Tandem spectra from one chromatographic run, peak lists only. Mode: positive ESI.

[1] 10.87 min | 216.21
Peak m/z | abundance
169.961 | 61
171.200 | 38
174.866 | 116
188.163 | 35
197.869 | 1000
198.870 | 58

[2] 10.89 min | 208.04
Peak m/z | abundance
72.945 | 50
96.862 | 35
120.077 | 51
131.002 | 163
131.885 | 160
149.107 | 127
160.872 | 102
163.854 | 44
166.855 | 1000
171.971 | 74
180.228 | 234
185.044 | 227
187.168 | 519
190.013 | 182
190.997 | 170
194.066 | 63
195.886 | 291

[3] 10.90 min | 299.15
Peak m/z | abundance
93.064 | 37
160.986 | 33
197.115 | 38
224.919 | 34
240.141 | 61
241.118 | 43
245.092 | 265
252.943 | 85
257.972 | 163
263.003 | 302
281.022 | 1000
282.263 | 84
289.920 | 38

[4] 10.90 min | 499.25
Peak m/z | abundance
244.947 | 70
270.703 | 80
319.031 | 235
337.105 | 1000
402.984 | 116
426.045 | 151
430.747 | 324
443.057 | 247
446.096 | 125
452.836 | 646
454.236 | 97
455.221 | 287
463.093 | 511
467.307 | 145
472.176 | 104
481.062 | 421
481.897 | 100
490.509 | 93

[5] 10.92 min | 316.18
Peak m/z | abundance
135.034 | 52
186.004 | 39
194.932 | 79
204.892 | 114
215.219 | 68
224.154 | 78
230.971 | 65
235.042 | 88
242.093 | 139
253.238 | 117
260.247 | 102
263.155 | 202
271.302 | 71
275.042 | 207
278.032 | 48
281.179 | 552
298.059 | 301
298.844 | 1000

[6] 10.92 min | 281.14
Peak m/z | abundance
157.107 | 32
195.207 | 37
197.106 | 31
199.050 | 105
207.084 | 42
216.977 | 183
221.084 | 31
224.922 | 32
227.102 | 209
235.052 | 128
240.157 | 31
245.073 | 917
263.089 | 1000

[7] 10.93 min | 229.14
Peak m/z | abundance
95.076 | 98
99.007 | 36
115.079 | 44
122.987 | 86
129.090 | 137
136.831 | 50
141.091 | 65
147.014 | 221
151.070 | 83
154.835 | 81
173.163 | 89
182.936 | 179
186.058 | 62
187.137 | 79
187.913 | 512
197.087 | 99
210.974 | 1000
211.941 | 77

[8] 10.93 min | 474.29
Peak m/z | abundance
207.263 | 34
355.969 | 64
402.834 | 35
417.714 | 34
428.027 | 93
430.734 | 44
431.356 | 42
455.987 | 59
457.141 | 1000
465.764 | 760

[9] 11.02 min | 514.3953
Peak m/z | abundance
246.279 | 120
281.114 | 606
299.346 | 314
335.337 | 131
383.019 | 207
441.768 | 202
452.432 | 358
461.282 | 144
468.098 | 368
478.142 | 373
479.185 | 1000
482.663 | 245
496.001 | 725
497.142 | 515
497.660 | 163
504.888 | 192
506.245 | 157
508.044 | 206

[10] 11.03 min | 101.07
Peak m/z | abundance
58.964 | 343
59.804 | 1000
72.874 | 48
82.972 | 309

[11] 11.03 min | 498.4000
Peak m/z | abundance
411.814 | 32
454.334 | 165
455.293 | 1000
482.233 | 81
483.171 | 961

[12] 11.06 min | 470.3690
Peak m/z | abundance
228.165 | 226
256.198 | 203
267.042 | 207
323.003 | 207
345.103 | 190
348.656 | 301
359.185 | 489
382.321 | 226
389.229 | 213
411.058 | 287
427.013 | 593
428.247 | 913
437.255 | 434
454.165 | 1000
454.986 | 933
455.488 | 437
463.501 | 348
464.191 | 589

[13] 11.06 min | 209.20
Peak m/z | abundance
127.054 | 1000
163.033 | 42
167.074 | 32
167.994 | 52
191.012 | 199

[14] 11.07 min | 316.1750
Peak m/z | abundance
160.925 | 34
207.055 | 37
215.146 | 33
236.915 | 48
259.261 | 49
270.959 | 49
275.959 | 107
282.073 | 170
299.157 | 1000
299.982 | 244

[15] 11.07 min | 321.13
Peak m/z | abundance
149.026 | 171
156.059 | 323
190.894 | 198
193.209 | 172
202.888 | 138
205.238 | 143
209.096 | 103
229.239 | 131
249.996 | 150
257.060 | 104
260.717 | 129
275.010 | 651
276.102 | 124
277.122 | 108
279.189 | 451
280.131 | 102
284.781 | 276
302.941 | 1000

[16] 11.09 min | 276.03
Peak m/z | abundance
162.154 | 56
172.076 | 58
175.121 | 52
192.988 | 47
197.152 | 108
212.220 | 40
213.189 | 48
232.073 | 63
234.777 | 1000
237.934 | 63
244.111 | 168
253.049 | 45
257.236 | 106
258.006 | 117
259.118 | 48

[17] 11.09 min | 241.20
Peak m/z | abundance
81.064 | 228
84.043 | 33
94.959 | 61
123.009 | 1000
124.015 | 65
139.996 | 251
195.063 | 44
196.049 | 48
200.131 | 37
213.120 | 36
220.147 | 44
222.984 | 629

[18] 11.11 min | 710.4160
Peak m/z | abundance
275.202 | 34
333.137 | 31
441.216 | 114
471.250 | 31
488.064 | 34
529.171 | 52
560.966 | 60
562.212 | 45
591.191 | 58
666.282 | 30
674.855 | 75
675.470 | 47
692.290 | 38
693.199 | 1000
694.651 | 44

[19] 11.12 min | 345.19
Peak m/z | abundance
141.084 | 64
165.018 | 63
204.091 | 86
226.898 | 222
239.136 | 143
243.292 | 72
257.044 | 72
262.975 | 85
267.270 | 104
281.303 | 210
282.210 | 205
295.053 | 188
298.345 | 56
308.278 | 52
309.212 | 224
313.298 | 138
317.030 | 78
327.176 | 1000

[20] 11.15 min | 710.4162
Peak m/z | abundance
222.040 | 43
244.747 | 85
349.066 | 49
367.403 | 37
468.059 | 86
495.587 | 54
544.424 | 55
577.659 | 65
614.612 | 50
629.048 | 70
646.177 | 109
649.472 | 149
664.863 | 43
666.229 | 97
683.950 | 117
689.735 | 119
693.192 | 158
694.211 | 1000

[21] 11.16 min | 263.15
Peak m/z | abundance
187.016 | 139
202.981 | 39
216.961 | 203
221.057 | 115
221.938 | 30
245.089 | 1000

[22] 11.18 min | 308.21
Peak m/z | abundance
187.002 | 67
245.064 | 346
248.193 | 32
263.092 | 1000
266.897 | 64
273.295 | 46
289.975 | 119
291.109 | 34

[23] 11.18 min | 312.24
Peak m/z | abundance
202.027 | 34
230.288 | 30
249.254 | 31
254.110 | 37
266.201 | 53
267.249 | 57
268.923 | 79
269.935 | 124
271.126 | 163
276.030 | 92
294.203 | 154
295.068 | 1000
303.053 | 85

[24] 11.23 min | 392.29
Peak m/z | abundance
148.950 | 1000
149.972 | 369
166.961 | 210
167.919 | 104
260.924 | 79
264.147 | 31
278.808 | 116
279.824 | 237
297.164 | 53
374.135 | 111
375.082 | 65
383.175 | 35

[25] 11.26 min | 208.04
Peak m/z | abundance
131.173 | 100
132.114 | 145
136.083 | 46
149.048 | 382
151.082 | 71
162.067 | 160
164.032 | 80
165.094 | 104
166.056 | 280
166.970 | 931
173.087 | 71
180.016 | 186
184.941 | 288
187.195 | 104
189.035 | 114
189.983 | 1000
190.931 | 170
192.011 | 49

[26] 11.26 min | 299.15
Peak m/z | abundance
107.045 | 58
119.064 | 47
128.869 | 105
135.018 | 283
146.903 | 211
153.067 | 47
164.975 | 1000
173.126 | 39
183.066 | 43
195.037 | 307
199.238 | 35
227.012 | 63
237.026 | 39
245.047 | 283
249.147 | 54
258.139 | 40
263.192 | 741
280.967 | 894

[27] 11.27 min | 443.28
Peak m/z | abundance
160.993 | 249
167.036 | 146
223.018 | 261
265.149 | 281
267.198 | 318
337.079 | 235
355.315 | 686
364.295 | 401
365.094 | 138
395.325 | 144
396.905 | 236
402.333 | 210
415.892 | 140
419.940 | 224
421.177 | 172
424.681 | 337
425.293 | 500
426.131 | 1000

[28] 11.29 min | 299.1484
Peak m/z | abundance
129.160 | 87
130.070 | 81
134.918 | 128
135.968 | 284
164.961 | 660
166.001 | 374
227.126 | 102
228.060 | 67
237.098 | 69
255.136 | 117
256.053 | 50
258.936 | 194
264.062 | 168
264.950 | 84
270.746 | 59
282.092 | 399
283.101 | 1000
290.920 | 86

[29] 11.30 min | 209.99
Peak m/z | abundance
126.996 | 1000
128.029 | 92
168.922 | 42

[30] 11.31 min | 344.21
Peak m/z | abundance
134.934 | 36
164.908 | 287
263.091 | 38
298.993 | 1000
326.145 | 152
327.153 | 81
335.038 | 32

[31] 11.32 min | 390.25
Peak m/z | abundance
213.132 | 193
255.164 | 284
261.039 | 117
291.245 | 111
295.017 | 284
297.329 | 158
322.165 | 375
326.247 | 304
326.951 | 333
331.251 | 586
337.268 | 786
344.089 | 352
346.011 | 227
354.151 | 224
355.166 | 273
372.180 | 1000
372.907 | 249
381.175 | 306

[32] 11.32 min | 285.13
Peak m/z | abundance
139.051 | 151
155.025 | 78
156.958 | 354
165.157 | 58
168.937 | 469
188.175 | 85
197.098 | 88
207.158 | 70
218.151 | 78
225.238 | 73
229.140 | 188
233.058 | 77
238.972 | 213
242.957 | 174
243.865 | 152
256.166 | 66
267.026 | 1000
267.862 | 107

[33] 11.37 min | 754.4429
Peak m/z | abundance
323.174 | 164
353.394 | 117
356.902 | 54
515.380 | 76
517.486 | 74
589.146 | 51
676.065 | 65
679.488 | 105
681.138 | 104
690.097 | 112
703.432 | 62
703.936 | 56
718.421 | 63
719.273 | 255
735.958 | 126
736.765 | 222
737.350 | 1000
742.403 | 153

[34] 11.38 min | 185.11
Peak m/z | abundance
96.981 | 48
122.963 | 31
127.094 | 35
139.051 | 50
140.842 | 314
142.892 | 108
143.876 | 840
148.998 | 30
153.091 | 96
156.849 | 120
167.007 | 1000
170.038 | 45

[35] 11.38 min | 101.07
Peak m/z | abundance
58.906 | 275
59.899 | 1000
72.981 | 65
82.962 | 116

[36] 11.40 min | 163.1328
Peak m/z | abundance
88.899 | 281
89.941 | 307
101.036 | 39
101.954 | 105
106.924 | 907
107.976 | 1000
145.971 | 43

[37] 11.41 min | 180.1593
Peak m/z | abundance
106.962 | 30
135.011 | 52
139.165 | 31
139.942 | 299
145.103 | 42
148.937 | 304
160.036 | 36
163.006 | 1000
164.063 | 683

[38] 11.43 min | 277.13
Peak m/z | abundance
148.935 | 35
172.891 | 75
190.904 | 133
216.975 | 43
234.865 | 79
259.029 | 1000

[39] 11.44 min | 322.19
Peak m/z | abundance
153.149 | 66
186.945 | 107
191.153 | 317
212.767 | 167
258.065 | 153
258.825 | 75
272.334 | 98
276.087 | 206
276.940 | 1000
279.128 | 223
281.015 | 288
281.942 | 71
286.058 | 97
287.016 | 95
289.781 | 62
304.249 | 468
305.374 | 269
316.261 | 84

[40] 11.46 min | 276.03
Peak m/z | abundance
120.908 | 41
177.069 | 64
196.173 | 37
200.240 | 39
204.185 | 85
208.090 | 45
215.148 | 174
216.206 | 30
222.902 | 49
230.160 | 32
233.932 | 128
234.873 | 1000
247.179 | 68
257.233 | 102
258.079 | 73
259.001 | 168
266.782 | 78

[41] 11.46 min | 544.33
Peak m/z | abundance
245.241 | 42
378.219 | 46
382.328 | 69
415.061 | 33
481.148 | 123
481.951 | 79
487.756 | 101
498.866 | 43
499.368 | 75
508.264 | 33
509.284 | 145
515.469 | 59
516.669 | 31
526.126 | 193
527.148 | 1000

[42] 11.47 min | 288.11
Peak m/z | abundance
98.946 | 95
121.033 | 93
133.075 | 68
162.014 | 92
176.988 | 161
203.190 | 362
206.179 | 435
223.116 | 135
227.185 | 97
229.132 | 415
233.137 | 60
240.983 | 74
246.959 | 480
250.115 | 132
251.997 | 991
270.070 | 1000
271.006 | 303
278.781 | 106

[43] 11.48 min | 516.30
Peak m/z | abundance
305.090 | 102
348.963 | 103
371.310 | 51
393.195 | 78
463.189 | 31
481.170 | 828
498.075 | 96
499.138 | 1000
506.661 | 73
507.722 | 60

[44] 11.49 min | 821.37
Peak m/z | abundance
374.947 | 73
417.370 | 123
536.628 | 39
605.304 | 46
621.365 | 169
632.821 | 282
656.412 | 210
658.962 | 96
708.264 | 224
717.047 | 51
729.738 | 100
746.076 | 1000
764.750 | 32
780.927 | 110
789.615 | 49
803.199 | 164

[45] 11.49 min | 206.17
Peak m/z | abundance
99.908 | 93
116.010 | 145
122.968 | 60
137.836 | 54
144.047 | 95
150.998 | 162
153.946 | 61
159.865 | 52
161.982 | 143
164.197 | 194
165.037 | 194
167.008 | 99
172.013 | 56
176.054 | 143
178.114 | 418
185.039 | 1000
187.968 | 352
188.979 | 284

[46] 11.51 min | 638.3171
Peak m/z | abundance
223.171 | 44
229.125 | 1000
267.110 | 60
309.245 | 35
325.942 | 33
344.117 | 706
372.887 | 31
409.874 | 185
410.384 | 163
473.371 | 30
507.229 | 111
508.776 | 59
607.175 | 52
620.333 | 256
628.971 | 77

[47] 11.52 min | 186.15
Peak m/z | abundance
88.104 | 74
94.971 | 446
98.123 | 73
103.948 | 103
109.952 | 85
118.120 | 100
123.071 | 79
125.934 | 283
130.124 | 729
140.920 | 1000
144.031 | 192
144.958 | 914
158.126 | 447
163.121 | 98
165.172 | 128
168.016 | 376
168.956 | 570
173.932 | 186

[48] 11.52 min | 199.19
Peak m/z | abundance
69.004 | 35
70.065 | 48
80.915 | 51
82.993 | 40
95.018 | 36
96.970 | 57
97.913 | 61
100.074 | 31
111.037 | 60
122.064 | 44
156.949 | 67
157.913 | 1000
171.101 | 31
180.923 | 173

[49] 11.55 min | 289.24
Peak m/z | abundance
110.934 | 122
117.036 | 74
161.077 | 52
183.006 | 95
203.166 | 90
207.056 | 69
213.144 | 61
220.203 | 260
247.149 | 116
247.869 | 712
253.128 | 449
258.747 | 261
261.197 | 131
262.322 | 127
268.139 | 93
271.120 | 1000
279.697 | 190
280.225 | 262

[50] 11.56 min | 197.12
Peak m/z | abundance
107.040 | 39
132.989 | 34
135.015 | 583
161.007 | 123
179.037 | 1000

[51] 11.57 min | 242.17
Peak m/z | abundance
79.998 | 78
129.164 | 49
136.052 | 169
148.999 | 62
154.995 | 148
181.094 | 61
192.036 | 45
195.833 | 222
197.118 | 1000
199.096 | 84
200.977 | 288
215.065 | 73
220.224 | 58
222.129 | 129
224.027 | 529
225.194 | 132
228.057 | 110
230.227 | 84

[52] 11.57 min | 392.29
Peak m/z | abundance
148.946 | 1000
149.892 | 347
167.070 | 221
167.920 | 81
260.782 | 69
261.837 | 132
265.219 | 32
279.032 | 137
280.044 | 256
335.198 | 54
356.075 | 54
374.176 | 82
383.443 | 37

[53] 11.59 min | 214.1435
Peak m/z | abundance
157.964 | 109
168.076 | 53
172.875 | 82
181.969 | 46
195.922 | 113
197.072 | 1000

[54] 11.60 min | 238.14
Peak m/z | abundance
110.000 | 119
120.966 | 259
127.959 | 98
146.085 | 103
156.120 | 115
165.160 | 140
170.189 | 1000
175.013 | 337
179.185 | 214
192.052 | 59
193.004 | 890
195.114 | 74
197.106 | 313
200.001 | 140
209.790 | 110
220.224 | 428
220.935 | 394
224.278 | 74

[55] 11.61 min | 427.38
Peak m/z | abundance
129.019 | 279
141.159 | 74
261.063 | 70
261.997 | 109
268.946 | 1000
274.110 | 131
287.056 | 374
301.154 | 117
328.690 | 61
367.194 | 50
372.077 | 49
380.953 | 101
381.821 | 53
391.179 | 84
395.418 | 58
409.242 | 257
418.202 | 352
418.873 | 54

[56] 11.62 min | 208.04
Peak m/z | abundance
119.948 | 33
120.874 | 51
125.985 | 43
141.171 | 51
145.900 | 48
148.041 | 38
149.056 | 317
162.016 | 64
165.003 | 44
166.059 | 52
166.958 | 1000
179.053 | 64
187.078 | 249
189.058 | 262
190.133 | 133
196.042 | 227
199.076 | 42

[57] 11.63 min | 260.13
Peak m/z | abundance
87.991 | 40
125.977 | 42
150.035 | 34
215.022 | 76
218.063 | 48
219.024 | 1000
224.004 | 41
224.992 | 115
239.243 | 87
242.108 | 81
243.077 | 161

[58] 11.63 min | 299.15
Peak m/z | abundance
128.981 | 72
134.983 | 182
147.081 | 43
160.932 | 41
164.969 | 1000
197.116 | 72
207.116 | 47
245.245 | 50
253.177 | 82
257.829 | 64
262.864 | 112
271.000 | 31
280.141 | 36
281.096 | 351

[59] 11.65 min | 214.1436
Peak m/z | abundance
123.052 | 43
159.029 | 59
169.046 | 93
173.911 | 78
186.892 | 37
197.118 | 151
198.081 | 1000

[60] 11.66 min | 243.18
Peak m/z | abundance
123.066 | 67
167.079 | 66
181.110 | 116
183.062 | 144
185.179 | 91
187.035 | 143
193.156 | 113
197.131 | 216
197.940 | 1000
199.085 | 93
200.889 | 85
202.084 | 395
207.093 | 258
208.049 | 92
210.831 | 74
215.113 | 51
225.030 | 814
243.177 | 264

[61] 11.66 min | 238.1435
Peak m/z | abundance
123.986 | 78
133.012 | 78
145.093 | 79
161.146 | 97
163.119 | 349
167.989 | 54
168.935 | 72
177.027 | 92
179.067 | 56
189.162 | 77
193.117 | 80
195.076 | 111
197.201 | 320
203.078 | 63
221.017 | 1000
226.842 | 98
229.973 | 174
230.783 | 178

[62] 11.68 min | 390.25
Peak m/z | abundance
194.180 | 146
227.194 | 99
240.291 | 88
245.124 | 203
267.027 | 258
291.242 | 79
292.284 | 123
312.836 | 78
319.364 | 226
337.067 | 498
348.297 | 250
349.119 | 1000
355.259 | 270
357.865 | 83
362.110 | 134
366.826 | 167
372.044 | 583
373.235 | 79

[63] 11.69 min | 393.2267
Peak m/z | abundance
179.098 | 66
180.100 | 34
197.108 | 735
198.079 | 1000
296.070 | 38
376.346 | 153
385.182 | 41

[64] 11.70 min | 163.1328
Peak m/z | abundance
88.916 | 322
91.001 | 44
101.045 | 99
106.898 | 1000
116.936 | 53
120.933 | 81
121.953 | 191
134.939 | 57
140.052 | 45
145.069 | 94
163.136 | 117

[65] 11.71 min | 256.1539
Peak m/z | abundance
130.087 | 87
155.905 | 32
196.998 | 1000
214.253 | 34
215.043 | 262
237.973 | 195
238.955 | 167

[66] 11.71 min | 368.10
Peak m/z | abundance
200.003 | 371
210.194 | 306
267.288 | 129
269.094 | 119
270.102 | 120
308.037 | 1000
315.307 | 307
321.878 | 674
324.916 | 226
327.141 | 176
330.852 | 112
332.290 | 247
333.070 | 163
335.145 | 135
340.286 | 184
348.987 | 323
349.995 | 771
351.125 | 465

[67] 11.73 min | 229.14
Peak m/z | abundance
66.914 | 54
95.004 | 56
108.982 | 448
111.041 | 36
118.992 | 92
137.079 | 176
154.998 | 1000
186.942 | 30
187.883 | 57
201.092 | 48
207.952 | 58
210.962 | 129

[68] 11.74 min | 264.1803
Peak m/z | abundance
166.063 | 31
177.156 | 129
181.010 | 44
186.106 | 93
205.067 | 78
206.134 | 35
207.043 | 105
218.001 | 262
219.867 | 38
222.148 | 139
222.915 | 441
228.276 | 279
229.171 | 837
232.089 | 212
233.168 | 66
246.099 | 845
247.096 | 1000

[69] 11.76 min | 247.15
Peak m/z | abundance
109.066 | 40
124.158 | 67
156.089 | 32
163.207 | 36
168.060 | 32
173.178 | 47
177.200 | 65
182.938 | 70
189.069 | 39
201.018 | 1000
203.055 | 59
205.175 | 76
205.969 | 71
211.061 | 119
218.929 | 133
226.093 | 33
229.102 | 918
230.088 | 139

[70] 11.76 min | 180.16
Peak m/z | abundance
134.120 | 35
158.936 | 1000
161.988 | 113
162.995 | 92

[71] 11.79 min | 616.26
Peak m/z | abundance
244.974 | 158
263.139 | 179
267.161 | 79
384.110 | 99
403.120 | 75
432.197 | 104
459.306 | 203
464.174 | 230
488.362 | 260
491.504 | 132
548.112 | 93
563.139 | 278
580.511 | 588
584.380 | 236
598.161 | 1000
598.835 | 266
599.448 | 62
607.044 | 680

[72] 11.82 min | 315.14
Peak m/z | abundance
151.173 | 31
164.979 | 171
241.088 | 62
269.036 | 41
271.224 | 39
279.072 | 207
286.930 | 36
297.026 | 1000
298.049 | 37

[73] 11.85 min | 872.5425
Peak m/z | abundance
319.290 | 204
397.282 | 95
439.200 | 414
448.449 | 243
468.362 | 102
633.017 | 985
706.870 | 106
792.303 | 116
806.904 | 274
818.780 | 216
833.898 | 226
855.356 | 1000

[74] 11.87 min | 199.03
Peak m/z | abundance
68.908 | 401
72.032 | 191
80.906 | 448
82.973 | 987
85.936 | 238
92.960 | 322
94.921 | 495
97.037 | 764
99.910 | 202
106.953 | 506
110.952 | 419
114.021 | 295
121.027 | 494
125.028 | 325
128.036 | 317
157.954 | 1000
163.019 | 251
181.064 | 685

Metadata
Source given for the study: sea water
Mass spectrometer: TSQ Vantage (Thermo Scientific)
Material: surface seawater
Setting: coastal bay, surface water
Method: reverse phase LC, TSQ Vantage SRM, ESI
Data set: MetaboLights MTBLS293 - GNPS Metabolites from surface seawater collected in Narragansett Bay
